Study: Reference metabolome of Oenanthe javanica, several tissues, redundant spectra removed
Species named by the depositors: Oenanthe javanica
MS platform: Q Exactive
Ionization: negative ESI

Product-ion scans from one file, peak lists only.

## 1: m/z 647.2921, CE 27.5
TALL (> 30 %): 59.0125 71.0125 89.0232 101.0232 113.0233 543.2811
MEDIUM (5–30 %): 73.0281 83.0125 85.0282 88.9869 95.0128 96.9589 119.0338 143.0337 161.0447 179.0550 191.0551 209.1176 210.1212 544.2810 561.2910
SHORT (≤ 5 %): 87.0076 99.0080 131.0340 181.0866 211.1241 562.2931

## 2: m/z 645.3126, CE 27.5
TALL (> 30 %): 181.0862 209.1177
MEDIUM (5–30 %): 59.0125 83.0490 210.1210 227.1285 253.0925
SHORT (≤ 5 %): 71.0125 135.0805 163.1120 171.1017 199.0970

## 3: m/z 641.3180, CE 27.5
TALL (> 30 %): 195.1020 209.1177
MEDIUM (5–30 %): 59.0125 69.0333 177.0913 191.0555 210.1212 227.1283 253.0926
SHORT (≤ 5 %): 71.0126 83.0490 93.0333 96.9590 151.1121 163.1122

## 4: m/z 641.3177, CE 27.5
TALL (> 30 %): 181.0862 223.1334
MEDIUM (5–30 %): 59.0125 69.0333 71.0125 83.0490 93.0334 96.9590 135.0806 191.0555 195.1384 199.0967 205.1227 224.1366 253.0925 459.2232
SHORT (≤ 5 %): 79.9560 80.9640 85.0283 87.0074 89.0230 101.0232 173.0448 179.1429 182.0895 235.0822 471.1529 597.2592

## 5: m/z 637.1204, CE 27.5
TALL (> 30 %): 255.0298 283.0247
MEDIUM (5–30 %): 183.0445 284.0290
SHORT (≤ 5 %): 117.0335 191.0556 193.0498 227.0342 256.0335 275.0920

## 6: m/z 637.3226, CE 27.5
TALL (> 30 %): 59.0125 163.1119 637.3224
MEDIUM (5–30 %): 69.0332 71.0126 96.9588 101.0232 134.0364 191.0553 193.0500 209.1177 231.1026 267.1599 275.0926 309.1700 387.1660 593.2283
SHORT (≤ 5 %): 79.9560 85.0282 87.0439 89.0229 113.0231 133.0285 135.0445 162.0314 179.1070 369.1558 388.1689

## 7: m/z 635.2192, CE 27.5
TALL (> 30 %): 179.0342 194.0578 209.0813 413.1450
MEDIUM (5–30 %): 96.9589 161.0235 371.1342
SHORT (≤ 5 %): 59.0124 180.0373 195.0605 210.0843 353.1236 414.1471

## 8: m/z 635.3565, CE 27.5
TALL (> 30 %): 171.1018 399.1423
MEDIUM (5–30 %): 78.9578 152.9950 253.2167 635.3561
SHORT (≤ 5 %): 172.1054 400.1460

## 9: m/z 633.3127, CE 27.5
TALL (> 30 %): 59.0125 71.0125 89.0231 96.9589 101.0232 249.1857 341.1089 547.2586 589.2704
MEDIUM (5–30 %): 72.9918 79.9561 83.0124 85.0282 87.0074 103.0026 113.0233 119.0338 135.0439 143.0337 161.0443 179.0552 250.1898 256.9969 323.0981 548.2627 573.2933 590.2759
SHORT (≤ 5 %): 171.1001

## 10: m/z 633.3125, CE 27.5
TALL (> 30 %): 59.0125 71.0126 87.0077 89.0230 96.9589 101.0232 113.0232 249.1856 323.0980 341.1082 547.2580
MEDIUM (5–30 %): 61.9869 69.0334 79.9560 83.0122 85.0284 95.0126 97.0279 119.0340 133.0290 135.0436 179.0342 179.0555 250.1878 263.2013 291.1967 573.2910 589.2689

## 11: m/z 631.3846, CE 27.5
TALL (> 30 %): 631.3846
MEDIUM (5–30 %): 71.0125 75.0075 85.0282 96.9588 113.0232 455.3511
SHORT (≤ 5 %): 57.0333 59.0124 61.9869 69.0332 72.9919 79.9559 87.0072 93.0333 95.0127 97.0283 98.9546 99.0075 101.0232 181.0863 191.0553 456.3529 509.3622 545.2078 545.2867 555.3672 587.3001

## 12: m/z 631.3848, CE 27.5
TALL (> 30 %): 631.3849
MEDIUM (5–30 %): 57.0333 75.0075 85.0283 113.0234
SHORT (≤ 5 %): 55.0176 59.0126 68.9968 69.9515 71.0125 72.9918 83.0127 87.0077 95.0127 99.0076 112.0158 117.0180 129.0184 145.0495 157.0135 175.0236 587.3965

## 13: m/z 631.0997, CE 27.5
TALL (> 30 %): 96.9589 465.1432 507.1540 551.1440
MEDIUM (5–30 %): 59.0125 79.9561 466.1458 508.1573 552.1473
SHORT (≤ 5 %): 80.9639 103.0025 241.0024

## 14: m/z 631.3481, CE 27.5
TALL (> 30 %): 179.0342 194.0577 209.0813
MEDIUM (5–30 %): 78.9577 161.0234
SHORT (≤ 5 %): 151.0396 180.0373 210.0845

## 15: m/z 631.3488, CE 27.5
TALL (> 30 %): 631.3491
MEDIUM (5–30 %): 57.0332 71.0125 75.0075 85.0282 96.9589 113.0233 455.3166 555.3328
SHORT (≤ 5 %): 55.0176 59.0126 69.0333 72.9917 83.0124 87.0075 95.0126 99.0076 157.0134 171.1016 181.0860 185.1178 191.0554 197.1179 209.1179 227.1285 456.3195 509.3280 587.1805

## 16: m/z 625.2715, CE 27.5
TALL (> 30 %): 209.1177
MEDIUM (5–30 %): 59.0125 71.0125 83.0491 89.0232 96.9589 101.0233 113.0233 210.1209 227.1284 397.1350 415.1456
SHORT (≤ 5 %): 119.0341 125.0234 163.1119 179.0551 203.0192 235.0816

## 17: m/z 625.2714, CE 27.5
TALL (> 30 %): 209.1178
MEDIUM (5–30 %): 59.0126 71.0125 83.0490 89.0232 96.9589 101.0232 113.0233 163.1118 210.1213 227.1284 397.1350 415.1460
SHORT (≤ 5 %): 85.0283 87.0075 119.0339 125.0235 161.0445 179.0560 235.0822 398.1378

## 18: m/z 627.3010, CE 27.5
TALL (> 30 %): 59.0125 141.0163
MEDIUM (5–30 %): 61.9871 96.9594 97.0282 141.0546 142.0499 181.0863 191.0552 209.1175 211.1332 225.1126 249.1869 275.0608 339.0008 355.1893 441.0294 507.2439 609.2907 627.2947
SHORT (≤ 5 %): 56.9406 83.0123 109.0646 127.1476 301.8961

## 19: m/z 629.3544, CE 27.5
TALL (> 30 %): 59.0125 71.0125 89.0232 101.0232 209.1176 629.3557
MEDIUM (5–30 %): 73.0282 83.0125 85.0282 96.9589 113.0233 119.0340 161.0445 181.0862 183.1019 191.0553 211.1335 227.1280 253.0927 467.3014 543.2830
SHORT (≤ 5 %): 55.0176 87.0075 95.0126 99.0079 129.0182 179.0556 585.2945

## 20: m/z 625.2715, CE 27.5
TALL (> 30 %): 209.1178
MEDIUM (5–30 %): 59.0125 71.0125 83.0489 89.0232 101.0232 113.0233 210.1213 227.1284 397.1349 415.1456
SHORT (≤ 5 %): 119.0339 125.0236 163.1120 179.0552 235.0819

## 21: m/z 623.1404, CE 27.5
TALL (> 30 %): 69.0333 185.0084 203.0191 275.0925 461.1088
MEDIUM (5–30 %): 71.0125 97.0283 99.0076 141.0185 187.0757 202.0628 213.0919 231.1021
SHORT (≤ 5 %): 59.0125 85.0282 96.9588 135.0441 204.0227 276.0963 365.0509 462.1134

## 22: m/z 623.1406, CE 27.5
TALL (> 30 %): 69.0333 185.0084 461.1089
MEDIUM (5–30 %): 97.0282 99.0076 133.0285 134.0363 135.0442 141.0182 178.0263 203.0187 275.0927 462.1122
SHORT (≤ 5 %): 55.0176 96.9590 173.0211 186.0116 364.0421

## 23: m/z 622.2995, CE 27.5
TALL (> 30 %): 78.9577 171.0055
MEDIUM (5–30 %): 96.9684 169.1225 229.1439
SHORT (≤ 5 %): 283.1915

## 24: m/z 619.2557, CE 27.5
TALL (> 30 %): 459.1823 518.1956 533.2191 619.2558
MEDIUM (5–30 %): 416.1637 460.1862 473.1991 474.2042 519.1993 532.2125 534.2227
SHORT (≤ 5 %): 401.1403 587.2312

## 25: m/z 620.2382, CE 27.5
TALL (> 30 %): 96.9589 256.9970 479.1954
MEDIUM (5–30 %): 79.9561 461.1846 547.1850 620.2383
SHORT (≤ 5 %): 59.0125 71.0125 72.0442 80.9638 85.0282 177.0397 238.9865 480.1995 535.2244

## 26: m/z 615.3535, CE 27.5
TALL (> 30 %): 615.3535
MEDIUM (5–30 %): 71.0125 75.0074 85.0282 113.0233 439.3214
SHORT (≤ 5 %): 55.0176 57.0332 59.0125 72.9918 83.0126 87.0075 95.0126 99.0075 112.0154 117.0182 129.0181 157.0132 437.3068 440.3241 493.3331 539.3377 597.3394

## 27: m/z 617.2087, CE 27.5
TALL (> 30 %): 179.0342 194.0578 209.0813
MEDIUM (5–30 %): 161.0235 210.0846 353.1241 413.1453
SHORT (≤ 5 %): 59.0125 180.0374

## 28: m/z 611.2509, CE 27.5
TALL (> 30 %): 285.1243 535.2347
MEDIUM (5–30 %): 59.0126 69.0332 122.0601 134.0603 135.0442 160.0632 179.0346 213.1027 215.1184 239.1186 241.1342 286.1276 325.1184 463.1746 464.1858 465.1884 478.1999 479.2072 491.2460 493.2239 494.2304 536.2379 538.2214 579.2246 611.2491
SHORT (≤ 5 %): 161.0234

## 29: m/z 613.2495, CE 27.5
TALL (> 30 %): 108.0206 152.0106 613.2502
MEDIUM (5–30 %): 59.0125 93.0333 96.9589 109.0286 191.0556 213.1492 253.0468 271.0569 399.0926
SHORT (≤ 5 %): 71.0126 85.0283 87.0076 153.0162 163.0394 173.0446 183.1386 195.1380 225.0511 417.1040 569.2228 577.2285

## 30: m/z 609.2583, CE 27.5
TALL (> 30 %): 80.9639 609.2578
MEDIUM (5–30 %): 59.0125 61.9870 69.0333 71.0125 78.9847 79.9560 94.9796 134.9747 148.9905 152.9853 164.9854 209.1174 225.0069 355.1906 591.2809
SHORT (≤ 5 %): 85.0281 87.0074 96.9589 101.0233 125.0960 181.0865 185.0960 191.0554 299.0445 373.2029 592.2834
